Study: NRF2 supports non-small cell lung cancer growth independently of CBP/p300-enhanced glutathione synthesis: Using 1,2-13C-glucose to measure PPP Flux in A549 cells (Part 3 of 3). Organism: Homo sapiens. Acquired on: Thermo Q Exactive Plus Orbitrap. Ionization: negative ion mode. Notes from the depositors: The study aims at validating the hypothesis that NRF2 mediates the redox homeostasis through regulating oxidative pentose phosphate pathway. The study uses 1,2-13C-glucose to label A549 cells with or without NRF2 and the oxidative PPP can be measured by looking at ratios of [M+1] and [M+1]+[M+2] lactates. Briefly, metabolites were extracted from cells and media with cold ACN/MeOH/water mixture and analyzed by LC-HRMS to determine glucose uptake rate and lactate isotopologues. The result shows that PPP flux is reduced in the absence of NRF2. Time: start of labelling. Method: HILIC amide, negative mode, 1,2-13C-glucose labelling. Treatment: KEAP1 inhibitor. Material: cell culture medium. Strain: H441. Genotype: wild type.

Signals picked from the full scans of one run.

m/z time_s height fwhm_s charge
187.133 75 1.4e5 2 -
327.087 75 1.3e5 8 -
195.102 75 1.2e5 2 -
261.109 75 1.1e5 1 -
197.118 75 1.1e5 3 -
223.097 75 1.0e5 2 -
287.223 75 9.5e4 1 -
113.034 75 9.0e4 5 -
185.045 75 7.7e4 3 -
392.096 75 7.6e4 4 -
256.192 75 7.5e4 1 -
87.019 75 7.4e4 6 -
181.086 75 7.3e4 3 -
383.991 75 7.0e5 2 1
255.114 75 3.3e5 2 1
356.972 75 3.0e5 1 -
148.032 75 2.8e5 2 -
425.124 75 2.5e5 6 -
101.034 75 1.9e5 2 -
302.985 75 1.9e5 2 -
89.023 75 1.7e5 7 -
358.970 75 1.7e5 1 -
225.113 75 1.1e5 2 -
201.149 75 9.3e4 3 -
556.397 75 8.3e4 1 -
115.075 75 1.1e6 5 1
101.060 75 8.2e5 7 -
303.013 75 3.0e5 5 -
82.029 75 1.7e5 8 -
370.108 75 1.5e5 2 -
305.010 75 1.4e5 4 -
384.097 75 1.2e5 3 -
197.093 75 9.3e4 9 -
361.151 75 9.0e4 2 -
136.025 75 7.8e4 6 -
330.032 75 8.4e5 13 1
307.112 75 8.0e5 2 1
305.172 75 2.3e5 1 -
187.061 75 1.7e5 3 -
159.102 75 1.2e5 4 -
274.048 75 1.1e5 1 -
130.956 75 1.1e5 7 -
183.102 75 9.7e4 6 -
278.153 75 8.9e4 1 -
295.085 75 8.5e4 4 -
302.055 76 1.6e5 8 -
549.104 76 7.7e4 2 -
130.991 76 6.8e5 2 -
202.987 76 5.0e5 52 -
327.057 76 1.9e5 6 -
328.071 76 1.3e5 10 -
348.043 76 9.9e4 8 -
174.954 76 8.0e4 3 -
112.998 76 7.4e4 4 -
99.044 76 7.2e4 6 -
298.060 76 1.0e5 8 -
175.001 76 8.3e4 12 -
143.034 76 7.8e4 4 -
119.016 76 1.1e6 4 -
172.957 76 1.1e6 17 -
249.025 76 2.6e5 14 -
232.979 76 1.8e5 6 -
173.957 76 1.4e5 6 -
209.934 76 1.2e5 6 -
196.011 76 1.0e5 3 -
220.995 76 8.8e4 11 -
125.899 76 7.4e4 3 -
235.953 77 1.1e6 38 -
129.018 77 7.3e5 3 1
134.035 77 6.6e5 2 -
69.008 77 2.9e5 50 -
85.028 77 1.9e5 4 -
153.030 77 1.3e5 11 -
116.971 77 9.6e4 2 -
202.020 77 8.0e4 5 -
310.902 77 7.6e4 17 -
154.946 77 1.8e5 9 -
292.946 77 9.0e4 7 -
369.097 77 8.8e4 8 -
288.909 77 7.9e4 12 -
127.000 77 9.0e5 5 -
157.086 77 2.8e5 25 -
232.925 77 2.3e5 23 -
173.003 77 2.0e5 9 -
119.975 77 1.5e5 7 -
75.007 77 1.1e5 2 -
249.003 77 7.4e4 4 -
213.055 77 1.5e5 9 -
146.907 77 1.5e5 3 -
87.008 78 4.3e5 5 -
123.055 78 3.1e5 85 -
119.946 78 2.9e5 8 -
249.104 78 2.7e5 2 -
314.930 78 1.2e5 6 -
116.971 78 1.2e5 3 -
89.042 78 1.1e5 4 -
99.019 78 1.1e5 16 -
135.970 78 1.1e6 3 -
313.931 78 4.2e5 6 -
201.025 78 2.3e5 15 -
237.950 78 1.1e5 6 -
95.980 78 9.3e4 2 -
278.001 79 2.2e5 7 -
248.851 79 1.5e5 2 -
119.016 79 1.1e6 3 -
196.994 79 2.4e5 29 -
80.915 79 5.3e5 1 -
145.050 79 1.7e5 5 -
157.050 79 1.6e5 3 -
250.982 79 1.2e5 7 -
299.006 79 8.1e4 8 -
248.948 80 7.4e4 2 -
122.024 80 7.5e4 5 -
348.960 80 1.3e5 3 -
88.003 80 1.0e5 3 -
142.916 81 1.2e5 2 -
248.998 81 1.1e5 2 -
248.846 81 5.5e5 8 -
254.882 81 5.0e5 4 -
165.894 81 4.9e5 4 -
215.781 81 1.2e5 6 -
330.862 81 9.9e4 4 -
140.918 81 8.1e4 4 -
178.843 81 1.8e5 4 -
180.841 81 1.5e5 4 -
259.731 81 1.4e5 4 -
346.962 81 1.2e5 5 -
390.822 81 7.7e4 4 -
127.000 81 9.0e5 1 -
129.091 81 5.1e5 47 -
213.825 81 3.5e5 6 -
211.827 81 2.4e5 6 -
266.741 81 1.9e5 4 -
213.784 81 1.5e5 6 -
257.733 81 1.4e5 4 -
262.989 81 8.6e4 7 -
252.884 82 4.2e5 4 -
178.814 82 1.1e5 3 -
103.039 82 8.6e4 15 -
369.909 82 7.3e4 2 -
163.896 82 5.0e5 5 -
392.819 82 1.1e5 3 -
301.889 82 9.5e4 5 -
303.887 82 9.0e4 3 -
110.024 82 8.7e4 24 -
264.742 82 8.7e4 4 -
215.824 82 2.5e5 5 -
332.860 82 1.2e5 4 -
268.740 82 1.5e5 4 -
100.003 82 1.5e5 6 -
122.024 82 1.0e5 2 -
256.961 82 9.9e4 29 -
169.849 82 9.4e4 4 -
229.039 82 9.0e4 10 -
434.797 83 1.8e5 8 -
214.108 83 7.8e4 3 -
562.874 83 7.6e4 13 -
339.327 83 7.3e4 6 -
62.243 83 3.2e5 151 -
135.970 83 1.1e6 4 -
249.100 83 5.7e5 10 -
248.948 83 1.0e5 3 -
211.786 83 9.1e4 5 -
249.013 83 7.5e4 7 -
337.236 83 7.5e4 4 -
249.003 84 1.1e5 2 -
255.196 84 8.0e4 6 -
346.260 84 7.7e4 12 -
60.019 84 2.4e5 5 -
118.917 84 9.4e4 3 -
312.172 84 8.3e4 3 -
137.966 84 7.4e4 18 -
248.843 85 4.6e5 2 -
92.024 85 1.7e5 28 -
132.922 85 1.6e5 12 -
228.160 85 1.6e5 7 -
168.998 85 1.1e5 2 -
227.092 85 8.4e4 7 -
436.796 85 3.3e5 7 -
438.795 85 1.4e5 7 -
95.980 85 9.2e4 10 -
249.970 85 8.0e5 148 -
122.024 85 1.5e5 2 -
135.970 85 1.1e6 2 -
248.849 85 4.3e5 2 -
118.926 85 2.0e5 35 -
60.001 85 1.1e5 3 -
61.972 85 9.9e4 3 -
162.939 85 8.5e4 8 -
169.876 86 1.1e5 3 -
140.985 86 3.5e5 11 -
61.988 86 2.1e5 2 -
117.928 86 7.1e5 21 -
145.086 86 9.1e4 12 -
72.992 87 3.8e5 17 -
61.985 87 1.1e5 2 -
62.003 87 1.3e5 11 -
146.024 87 8.6e4 2 -
119.016 87 1.1e6 4 -
122.024 87 1.0e5 3 -
179.037 88 8.0e5 12 -
82.029 88 2.0e5 10 -
100.003 88 2.4e5 16 -
128.045 89 7.2e4 10 -
350.255 89 1.6e5 7 -
148.969 89 1.1e5 34 -
125.899 89 7.3e4 10 -
142.019 90 3.6e5 60 -
143.990 90 1.1e5 20 -
248.944 90 9.6e4 2 -
60.014 90 8.8e4 3 -
127.000 90 9.6e5 11 -
168.998 91 4.5e5 7 -
95.024 91 2.0e5 32 -
110.035 91 1.3e5 23 -
116.971 91 8.9e4 2 -
349.251 91 5.8e5 10 -
248.846 91 5.6e5 9 -
146.907 91 1.5e5 7 -
248.948 91 1.1e5 7 -
229.020 91 1.1e5 7 -
61.989 91 1.0e5 5 -
297.957 91 7.5e4 5 -
257.939 91 9.5e4 11 -
157.122 92 4.4e5 18 -
248.994 92 1.7e5 15 -
118.029 92 1.6e5 27 -
95.980 92 1.0e5 4 -
155.070 92 3.5e5 13 -
111.080 92 1.1e5 11 -
109.040 93 4.4e5 22 -
249.097 93 3.9e5 2 -
327.057 93 1.4e5 37 -
193.035 93 7.2e4 7 -
339.200 93 8.3e4 4 -
168.992 93 7.8e4 3 -
168.998 93 2.4e5 1 -
137.023 93 8.4e4 3 -
135.970 94 1.1e6 7 -
371.255 94 2.0e5 12 1
96.008 94 1.2e5 7 -
116.971 94 1.1e5 5 -
229.050 94 7.5e4 5 -
240.028 94 8.5e4 8 -
127.000 94 9.7e5 3 -
183.006 94 2.8e5 7 -
185.003 94 1.1e5 7 -
168.998 94 2.1e5 2 -
210.025 95 1.7e5 6 -
248.948 95 9.6e4 11 -
138.030 95 8.1e4 16 -
147.029 95 2.2e5 8 -
267.047 95 1.6e5 17 -
249.005 95 7.7e4 6 -
127.000 96 8.6e5 2 -
207.050 96 2.8e5 7 -
173.118 96 1.2e5 9 -
248.998 96 1.1e5 2 -
192.883 96 1.2e5 18 -
75.007 96 3.7e5 30 -
129.018 96 1.6e5 9 -
223.046 96 8.4e4 2 -
119.016 97 1.2e6 5 -
209.045 97 2.5e5 5 1
177.040 97 2.3e5 27 -
140.985 97 3.4e5 9 -
434.251 97 1.2e5 12 -
248.850 98 3.3e5 2 -
248.990 98 2.9e5 87 -
248.960 98 7.5e5 146 -
101.060 98 2.9e5 34 -
249.100 98 5.4e5 8 -
111.019 98 2.2e5 6 -
185.081 98 1.1e5 13 -
298.060 99 8.2e4 34 -
135.970 99 1.0e6 6 -
214.144 99 1.8e5 7 -
125.042 99 1.5e5 54 -
119.016 99 1.1e6 2 -
89.014 99 5.7e5 2 -
248.994 99 1.9e5 3 -
132.037 100 1.2e6 3 -
91.029 100 7.2e5 18 -
248.944 100 9.3e4 6 -
125.899 100 7.3e4 3 -
87.007 100 5.6e5 9 -
270.074 100 3.1e5 5 -
61.019 100 1.6e5 2 -
174.996 100 2.1e5 7 -
203.026 100 1.2e5 5 -
241.108 101 8.7e4 10 -
263.984 101 1.0e5 4 -
135.970 101 1.1e6 2 -
279.160 101 2.6e5 8 -
184.084 101 1.4e5 17 -
222.052 101 9.8e4 15 -
119.016 101 1.1e6 2 -
172.021 101 2.0e5 7 -
180.041 101 7.9e4 15 -
192.066 102 6.2e5 8 -
131.034 102 1.7e5 15 -
220.061 102 1.4e5 11 -
128.034 102 1.2e5 6 -
117.018 102 1.8e5 28 -
101.023 102 9.1e5 6 -
89.014 102 5.5e5 10 -
113.023 102 2.7e5 16 -
125.899 102 8.2e4 2 -
130.991 103 9.7e5 29 -
127.000 103 9.9e5 2 -
100.003 103 1.5e5 7 -
193.069 103 9.0e4 9 -
94.979 103 9.6e5 2 -
248.846 103 5.5e5 8 -
90.026 103 4.0e5 15 -
225.052 103 2.2e5 16 -
86.023 103 1.4e5 34 -
135.970 104 1.0e6 2 -
88.011 104 9.5e5 16 -
118.022 104 3.1e5 14 -
72.016 104 2.4e5 10 -
228.027 104 8.0e4 4 -
146.907 104 1.5e5 7 -
118.055 104 1.4e5 7 -
179.046 104 1.2e6 16 -
119.016 104 1.0e6 4 -
150.048 104 7.5e5 15 1
117.928 104 6.5e5 6 -
239.068 104 3.6e5 16 -
119.025 104 1.6e5 14 -
149.045 104 7.8e4 14 -
71.013 105 4.1e5 16 -
156.000 105 2.9e5 16 -
232.031 105 2.2e5 11 -
248.952 105 2.0e5 52 -
176.038 105 7.8e4 6 -
86.032 105 3.6e5 15 -
217.020 105 5.6e5 16 -
187.060 105 7.3e4 7 -
131.070 106 1.0e5 18 -
275.035 106 7.7e4 4 -
381.882 106 6.2e5 37 -
117.927 106 6.1e5 1 -
126.904 106 2.0e5 55 -
248.936 106 8.1e4 2 -
133.041 106 8.1e4 11 -
94.029 106 7.4e4 3 -
257.054 106 1.1e6 13 1
135.970 106 1.1e6 3 -
184.009 106 8.9e4 9 -
604.851 106 7.9e4 4 -
117.927 107 6.5e5 4 -
89.023 107 5.6e5 17 -
285.271 107 9.6e4 3 -
92.032 107 8.5e4 5 -
180.050 107 8.4e4 4 -
249.101 107 5.7e5 4 -
102.027 107 9.3e4 10 -
192.059 107 7.2e4 12 -
230.034 107 5.5e5 11 -
255.047 107 1.1e5 2 -
248.843 107 4.0e5 2 -
262.091 107 1.6e5 7 -
183.138 107 1.1e5 30 -
89.020 107 1.0e5 16 -
105.018 107 8.7e4 24 -
239.201 107 8.6e4 12 -
114.935 108 4.4e5 54 -
149.994 108 2.2e5 57 -
136.990 108 1.8e5 14 -
82.040 108 1.1e5 2 -
107.035 109 7.4e4 19 -
114.019 109 9.8e4 9 -
262.989 109 8.5e4 35 -
235.072 109 7.5e4 9 -
62.984 109 7.3e4 9 -
116.971 110 8.3e4 7 -
390.848 110 1.6e5 13 -
119.016 110 1.1e6 3 -
249.100 110 5.4e5 9 -
383.881 110 5.2e5 37 -
157.122 110 4.3e5 26 -
211.097 110 9.1e4 10 -
127.000 111 9.4e5 4 -
242.043 111 6.7e5 17 -
89.014 111 4.0e5 4 -
392.847 111 1.7e5 20 -
168.066 111 1.1e5 8 -
354.086 111 1.1e5 9 -
128.009 111 7.5e4 6 -
249.106 111 7.7e4 3 -
135.970 112 1.1e6 8 -
91.029 112 6.9e5 17 -
85.028 112 2.4e5 19 -
248.850 112 3.2e5 1 -
178.050 112 2.1e5 7 -
72.016 112 2.0e5 5 -
159.102 112 1.1e5 5 -
120.056 112 9.0e4 5 -
379.252 112 8.7e4 18 -
